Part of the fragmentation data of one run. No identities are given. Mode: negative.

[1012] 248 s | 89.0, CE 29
87.9:91 88.8:999

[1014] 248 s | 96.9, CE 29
52.6:39 96.9:999

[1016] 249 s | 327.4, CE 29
171.0:999 171.9:104 200.1:33 201.0:177 211.0:98 221.1:66 229.2:219 239.1:89 290.4:33 291.3:241 292.3:30 308.4:44 309.2:163 310.3:34

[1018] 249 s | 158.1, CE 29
157.1:72 158.2:999

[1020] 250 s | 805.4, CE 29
682.3:38 773.5:999 774.4:129

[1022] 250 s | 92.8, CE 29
91.9:107 92.9:999

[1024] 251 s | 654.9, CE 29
327.2:999

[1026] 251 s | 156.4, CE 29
85.1:1 111.0:1 112.9:2 122.9:1 125.0:1 127.0:1 129.2:1 137.1:2 137.9:1 138.9:2 142.9:1 156.3:999

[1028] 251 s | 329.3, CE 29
155.0:33 156.1:33 171.0:196 172.0:201 185.1:37 194.0:49 209.1:109 210.1:161 211.2:341 212.1:464 213.1:53 221.0:86 222.1:172 228.2:32 229.2:529 230.1:999 231.2:131 239.0:71 240.1:167 248.2:89 274.2:89 291.2:31 292.2:859 293.2:112 308.3:37 310.2:368 311.2:51

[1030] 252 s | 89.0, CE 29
70.9:1 88.8:999

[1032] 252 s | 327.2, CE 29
155.1:73 165.1:39 171.0:646 172.0:49 183.0:50 185.1:42 193.2:46 197.1:32 201.1:82 209.0:168 211.1:458 212.1:54 221.1:180 227.1:34 229.1:999 230.1:96 239.1:183 247.2:89 273.2:57 291.2:856 292.3:143 307.3:39 308.2:34 309.2:396 310.3:71

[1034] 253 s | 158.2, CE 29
157.0:160 158.0:999

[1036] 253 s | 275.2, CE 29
106.7:56 108.9:938 124.2:70 124.9:54 143.1:68 158.3:161 171.1:167 189.1:162 190.9:44 201.1:52 202.2:64 213.1:47 214.8:79 216.2:82 216.9:113 218.2:114 225.6:42 229.2:999 230.1:68 231.2:854 232.2:224 238.3:95 242.1:132 244.8:236 246.0:74 248.2:50 251.9:136 256.3:262 257.0:852 258.2:51 260.1:62 260.9:185 265.1:207 265.9:137 266.8:257 274.8:151

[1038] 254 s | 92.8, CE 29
91.9:155 92.8:999

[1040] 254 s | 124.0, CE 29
61.7:644 79.1:54 79.7:412 90.9:111 91.8:22 96.0:21 96.9:52 103.9:65 104.8:100 105.8:21 123.7:999

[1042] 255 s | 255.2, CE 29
100.8:40 123.1:14 129.9:33 136.8:22 148.8:14 150.2:28 161.0:36 162.2:14 163.0:22 179.4:24 181.3:29 182.8:49 191.5:35 193.2:14 194.8:38 196.8:54 210.5:71 211.2:332 215.0:49 219.1:21 223.0:76 224.7:62 226.0:17 226.9:58 228.2:107 230.1:18 234.2:35 236.2:128 237.2:353 238.1:111 239.6:35 241.0:118 242.8:19 247.6:27 248.8:196 255.2:999

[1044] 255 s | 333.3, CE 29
149.0:30 161.0:82 162.0:43 191.0:48 199.2:34 201.1:250 202.0:45 219.0:255 246.1:232 247.2:52 261.1:34 269.2:231 270.3:103 271.2:632 272.3:227 274.1:45 287.3:684 288.3:138 289.3:210 290.2:77 297.2:40 313.5:32 315.2:999 316.3:267

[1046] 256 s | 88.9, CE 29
71.0:1 76.0:1 88.7:999

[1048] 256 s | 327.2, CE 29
171.1:999 172.1:46 183.0:49 201.0:338 209.1:41 211.1:125 212.9:152 221.2:38 229.1:226 239.1:69 273.2:96 291.2:425 292.1:52 308.5:100 309.3:716 310.2:61

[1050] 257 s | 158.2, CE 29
157.1:175 158.1:999

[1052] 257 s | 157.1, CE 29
112.0:7 112.9:11 139.1:11 157.0:999

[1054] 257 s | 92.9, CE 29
72.0:1 72.9:2 73.9:1 92.8:999

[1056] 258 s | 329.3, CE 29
144.9:37 183.0:407 184.1:49 195.0:97 213.3:32 293.3:102 309.2:31 311.2:999 312.3:196

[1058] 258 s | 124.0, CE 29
59.9:32 61.7:904 79.5:671 90.7:105 91.8:30 96.8:38 104.0:56 123.8:999

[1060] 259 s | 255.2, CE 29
87.0:20 88.6:32 99.6:62 100.8:17 137.1:37 149.1:21 150.9:20 163.1:48 165.8:22 168.0:47 179.3:23 183.0:19 184.0:39 189.1:55 192.0:46 193.2:226 197.3:22 209.1:56 210.1:210 211.1:500 212.1:38 213.2:34 215.0:21 216.0:27 219.2:23 221.9:31 222.7:93 224.8:46 227.1:45 236.0:162 237.2:429 238.1:73 240.2:53 241.1:40 248.9:71 255.2:999

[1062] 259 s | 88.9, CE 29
88.0:124 88.9:999

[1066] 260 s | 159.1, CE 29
114.9:103 159.0:999

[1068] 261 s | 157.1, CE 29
83.0:1 91.0:1 93.9:1 97.1:1 97.9:1 101.9:1 102.9:1 109.1:1 110.9:3 111.9:3 112.9:11 114.1:1 124.9:2 125.9:1 126.9:3 128.0:1 128.9:2 130.0:1 136.9:4 138.0:5 138.9:10 142.1:1 142.8:2 157.3:999

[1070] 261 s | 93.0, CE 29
73.0:3 92.8:999

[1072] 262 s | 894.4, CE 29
366.6:205 485.4:295 516.1:107 546.3:265 584.3:491 605.5:166 613.6:352 628.1:269 638.3:141 669.5:141 683.1:655 693.8:348 703.1:175 743.4:239 748.0:284 762.1:180 776.5:240 779.7:72 781.5:195 804.4:442 809.4:250 830.9:378 832.4:562 838.8:269 841.5:369 848.6:92 849.3:121 851.3:256 856.3:323 860.0:386 862.1:867 864.2:239 866.9:180 870.0:121 875.7:999 877.7:549

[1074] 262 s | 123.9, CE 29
61.7:665 79.6:582 90.8:104 96.5:63 103.9:22 104.9:28 120.9:24 123.8:999

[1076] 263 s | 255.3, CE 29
82.8:64 106.5:19 125.1:36 129.2:38 148.8:24 149.7:20 158.1:72 160.9:15 161.6:74 164.3:16 166.9:24 170.6:20 190.9:24 192.9:20 194.4:23 207.3:28 209.3:19 210.2:302 211.1:354 212.0:59 223.1:48 225.3:31 227.4:98 228.1:451 228.9:41 234.1:151 236.1:64 237.1:452 238.2:226 239.7:123 241.2:76 241.9:55 243.3:50 249.2:60 253.6:51 255.2:999

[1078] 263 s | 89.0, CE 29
87.9:96 88.8:999

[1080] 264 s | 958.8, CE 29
499.1:103 671.3:164 693.7:62 701.0:51 739.6:342 741.4:231 770.6:83 776.9:103 803.6:103 824.7:999 826.3:109 830.6:117 876.7:101 896.3:290 911.3:204 913.8:262 915.8:111 926.9:559 927.8:62 930.9:750 940.7:351 941.5:549

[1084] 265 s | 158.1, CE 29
112.9:6 158.1:999

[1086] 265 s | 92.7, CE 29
90.0:1 92.7:999

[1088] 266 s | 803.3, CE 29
771.4:999 772.4:90

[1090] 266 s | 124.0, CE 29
59.8:91 61.8:620 79.6:554 80.8:53 90.7:176 96.8:51 104.1:41 104.9:39 106.0:26 108.9:33 123.8:999

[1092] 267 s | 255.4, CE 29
152.8:38 193.0:71 195.0:850 209.8:37 210.9:320 212.0:32 222.5:44 223.2:35 224.9:63 226.0:36 228.0:47 235.9:144 237.2:405 238.1:371 239.0:999 239.9:32 241.2:58 255.4:983

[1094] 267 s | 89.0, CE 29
70.9:1 75.0:2 88.7:999

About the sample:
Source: Nicotiana tabacum
Strain: White Burley
Material: leaf
Method: LC-MS negative ion mode, Thermo LTQ
Title: M-CMV infected Nicotiana tabacum
